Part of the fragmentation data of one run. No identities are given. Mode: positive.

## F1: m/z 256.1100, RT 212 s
[57.071,163]
[69.070,122]
[112.041,50]
[114.072,1000]
[229.166,64]

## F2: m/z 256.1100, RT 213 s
[57.071,161]
[69.070,131]
[70.066,37]
[83.086,30]
[114.072,1000]
[199.877,33]
[214.103,30]

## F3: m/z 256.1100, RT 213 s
[57.071,144]
[69.071,120]
[85.910,34]
[91.073,30]
[114.072,1000]
[168.906,32]
[183.986,31]

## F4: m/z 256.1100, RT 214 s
[57.071,102]
[59.970,55]
[66.894,55]
[69.070,139]
[84.960,68]
[88.082,56]
[92.933,56]
[102.015,53]
[102.890,52]
[114.072,1000]
[206.799,62]

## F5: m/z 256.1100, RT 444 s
[54.952,607]
[86.097,636]
[138.027,1000]

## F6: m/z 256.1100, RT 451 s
[57.070,686]
[118.159,844]
[127.878,709]
[200.078,1000]
[228.074,678]
[232.033,728]
[238.056,796]

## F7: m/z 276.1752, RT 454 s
[67.751,416]
[70.446,948]
[70.450,1000]
[70.851,408]
[96.618,854]
[123.071,441]

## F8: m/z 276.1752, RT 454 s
[67.804,320]
[70.445,756]
[70.449,1000]
[83.662,318]
[96.619,588]
[177.555,359]
[205.723,351]
[238.475,431]

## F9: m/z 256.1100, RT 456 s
[54.052,1000]
[72.933,818]
[244.892,916]

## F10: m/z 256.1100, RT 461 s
[61.082,604]
[87.867,582]
[200.079,1000]

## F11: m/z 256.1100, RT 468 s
[85.905,656]
[95.019,638]
[182.068,1000]
[200.080,936]
[200.936,540]

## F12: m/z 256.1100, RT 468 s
[78.053,1000]
[81.071,673]
[228.074,943]

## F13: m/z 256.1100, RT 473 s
[55.055,475]
[57.071,1000]
[71.086,491]
[88.076,831]
[95.990,303]
[200.078,656]

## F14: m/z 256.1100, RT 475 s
[57.059,567]
[57.071,907]
[85.925,566]
[88.076,831]
[96.068,628]
[102.091,1000]
[122.880,640]

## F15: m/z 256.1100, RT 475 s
[57.071,988]
[74.061,865]
[102.033,748]
[137.023,880]
[138.027,1000]
[167.990,774]
[200.079,847]
[218.180,778]

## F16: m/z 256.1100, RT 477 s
[50.031,227]
[52.991,235]
[56.966,328]
[57.071,556]
[61.040,289]
[71.086,401]
[85.102,277]
[95.086,615]
[131.002,697]
[133.992,290]
[137.023,288]
[149.012,687]
[190.001,797]
[191.033,403]
[200.079,581]
[215.135,1000]

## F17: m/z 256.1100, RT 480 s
[57.071,764]
[61.040,436]
[81.090,401]
[88.076,487]
[95.086,497]
[131.001,687]
[190.002,948]
[191.034,767]
[200.078,1000]
[238.058,522]

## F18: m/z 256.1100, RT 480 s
[57.071,750]
[81.070,646]
[86.118,556]
[137.024,627]
[190.002,625]
[198.214,520]
[215.135,612]
[224.990,584]
[228.074,1000]

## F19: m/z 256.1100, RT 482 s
[57.070,962]
[91.054,697]
[98.915,598]
[137.023,759]
[190.001,779]
[200.078,1000]

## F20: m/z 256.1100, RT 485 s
[98.859,615]
[162.999,575]
[200.078,1000]

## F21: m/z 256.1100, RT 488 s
[80.001,701]
[143.833,896]
[157.203,806]
[200.077,1000]
[203.876,841]
[231.146,777]
[252.158,787]
[252.756,698]

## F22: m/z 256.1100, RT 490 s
[81.070,705]
[200.078,1000]

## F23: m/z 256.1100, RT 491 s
[137.023,513]
[177.197,530]
[200.079,1000]
[228.074,441]

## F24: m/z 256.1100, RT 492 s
[123.921,659]
[200.078,1000]

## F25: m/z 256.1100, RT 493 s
[56.002,411]
[57.071,654]
[62.908,431]
[74.924,432]
[81.070,410]
[113.052,467]
[160.048,438]
[200.078,1000]
[240.193,469]
[244.165,417]

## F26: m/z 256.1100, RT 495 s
[73.979,442]
[200.079,1000]

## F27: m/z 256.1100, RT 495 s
[200.078,1000]
[238.058,493]
[238.080,514]

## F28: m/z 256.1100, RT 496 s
[69.070,883]
[137.024,879]
[138.027,973]
[176.094,843]
[221.829,861]
[228.074,1000]
[254.310,893]

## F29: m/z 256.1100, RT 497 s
[100.040,493]
[154.072,581]
[200.078,1000]
[222.882,433]

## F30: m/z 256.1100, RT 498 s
[61.018,569]
[84.987,635]
[200.079,1000]
[251.185,618]
[256.107,855]

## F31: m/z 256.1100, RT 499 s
[61.940,487]
[200.079,1000]
[218.082,444]

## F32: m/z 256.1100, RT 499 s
[67.055,1000]
[72.998,847]
[79.892,708]
[138.026,891]
[200.079,959]

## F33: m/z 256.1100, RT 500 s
[55.047,587]
[71.101,508]
[72.971,569]
[182.068,566]
[200.078,1000]
[229.263,690]
[238.904,616]

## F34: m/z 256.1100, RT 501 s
[55.055,381]
[67.055,483]
[69.071,595]
[71.076,330]
[75.050,317]
[81.070,1000]
[83.086,519]
[86.045,318]
[93.071,369]
[95.086,681]
[104.856,328]
[109.101,366]
[118.834,341]
[137.024,464]
[139.111,342]
[200.078,599]
[209.827,384]
[228.075,392]

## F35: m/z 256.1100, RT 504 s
[55.055,315]
[57.071,389]
[57.940,265]
[67.055,527]
[69.070,706]
[81.070,702]
[83.086,421]
[90.040,303]
[93.071,388]
[95.086,1000]
[97.101,274]
[109.101,341]
[111.117,345]
[160.103,364]
[184.857,305]
[200.080,717]

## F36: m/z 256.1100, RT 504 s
[66.915,408]
[67.055,682]
[83.086,495]
[86.062,512]
[95.086,657]
[137.023,740]
[200.078,1000]

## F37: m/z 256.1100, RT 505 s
[74.093,770]
[81.070,850]
[83.085,662]
[95.086,806]
[98.060,785]
[106.078,651]
[109.101,731]
[137.024,681]
[154.099,624]
[177.968,655]
[200.078,1000]
[240.209,663]

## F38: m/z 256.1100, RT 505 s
[69.070,1000]
[81.070,728]
[138.026,782]
[200.078,827]
[228.074,834]
[250.060,801]
[256.109,811]

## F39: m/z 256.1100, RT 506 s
[94.129,778]
[95.086,885]
[137.023,763]
[200.078,1000]
[203.194,704]

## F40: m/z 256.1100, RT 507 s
[55.891,471]
[57.071,742]
[81.071,418]
[138.027,459]
[200.078,1000]
[217.908,470]
[228.075,473]

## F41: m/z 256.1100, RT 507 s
[81.070,730]
[95.086,1000]
[97.101,573]
[108.889,615]
[200.077,799]
[217.976,610]
[222.224,660]
[238.116,525]

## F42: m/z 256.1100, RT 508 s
[67.055,662]
[69.070,723]
[81.071,585]
[95.086,878]
[97.102,611]
[135.145,466]
[137.023,608]
[200.079,1000]

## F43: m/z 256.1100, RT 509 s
[59.894,521]
[67.055,855]
[81.070,907]
[95.086,973]
[200.079,1000]

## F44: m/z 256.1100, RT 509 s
[69.070,574]
[78.001,528]
[138.027,649]
[200.078,1000]
[250.823,609]

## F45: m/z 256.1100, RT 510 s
[67.055,695]
[73.917,452]
[146.033,532]
[191.214,449]
[196.056,463]
[200.079,1000]
[210.133,549]

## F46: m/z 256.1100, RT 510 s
[53.015,754]
[95.086,1000]
[144.192,806]
[202.095,908]

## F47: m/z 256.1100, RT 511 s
[51.040,735]
[200.079,1000]
[202.882,949]
[238.985,815]

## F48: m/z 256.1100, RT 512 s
[74.061,502]
[85.903,478]
[114.085,509]
[200.079,1000]

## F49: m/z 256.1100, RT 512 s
[91.055,460]
[200.079,1000]

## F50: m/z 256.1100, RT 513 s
[63.912,482]
[83.055,481]
[200.079,1000]
[211.865,409]
[239.801,451]

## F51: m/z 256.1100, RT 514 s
[57.071,622]
[60.014,494]
[81.070,653]
[138.026,979]
[200.078,1000]

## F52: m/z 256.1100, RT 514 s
[91.055,590]
[115.978,549]
[137.024,596]
[158.152,553]
[200.079,1000]
[228.073,999]

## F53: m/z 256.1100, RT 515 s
[200.078,1000]
[228.073,353]
[243.867,361]

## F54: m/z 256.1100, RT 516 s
[57.071,766]
[86.975,456]
[94.005,398]
[137.024,615]
[160.837,467]
[200.078,1000]
[228.075,609]

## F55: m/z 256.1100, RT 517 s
[56.918,418]
[74.878,373]
[200.079,1000]
[238.056,435]
[238.110,456]

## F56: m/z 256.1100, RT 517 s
[92.013,576]
[154.073,621]
[200.078,1000]

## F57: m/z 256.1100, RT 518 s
[56.000,632]
[200.079,1000]

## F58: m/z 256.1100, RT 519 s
[60.992,1000]
[243.052,991]

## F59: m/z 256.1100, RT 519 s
[50.919,713]
[79.107,664]
[200.079,1000]
[228.074,869]

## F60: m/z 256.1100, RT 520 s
[71.980,616]
[200.079,1000]

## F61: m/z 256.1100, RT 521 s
[94.919,404]
[200.079,1000]
[221.970,372]
[228.074,474]

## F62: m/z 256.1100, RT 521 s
[51.895,387]
[98.862,415]
[137.181,366]
[153.167,355]
[187.042,380]
[200.079,1000]
[228.074,450]

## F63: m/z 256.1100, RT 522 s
[80.955,436]
[88.076,471]
[97.046,542]
[137.023,489]
[200.079,1000]
[228.075,559]
[253.164,533]

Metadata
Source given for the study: chemicals
Acquired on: Q Exactive Plus
Preparation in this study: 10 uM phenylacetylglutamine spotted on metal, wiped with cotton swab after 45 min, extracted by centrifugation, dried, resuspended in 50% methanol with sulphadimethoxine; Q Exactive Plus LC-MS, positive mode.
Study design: Phenylacetylglutamine standard was spotted on a metal surface and recovered with wooden cotton swabs. The design varies wipe duration, number of swabs, and swab rinsing to test recovery for sampling methods.
Treatment: wipe 1 min
Dose: 10 uM
Material: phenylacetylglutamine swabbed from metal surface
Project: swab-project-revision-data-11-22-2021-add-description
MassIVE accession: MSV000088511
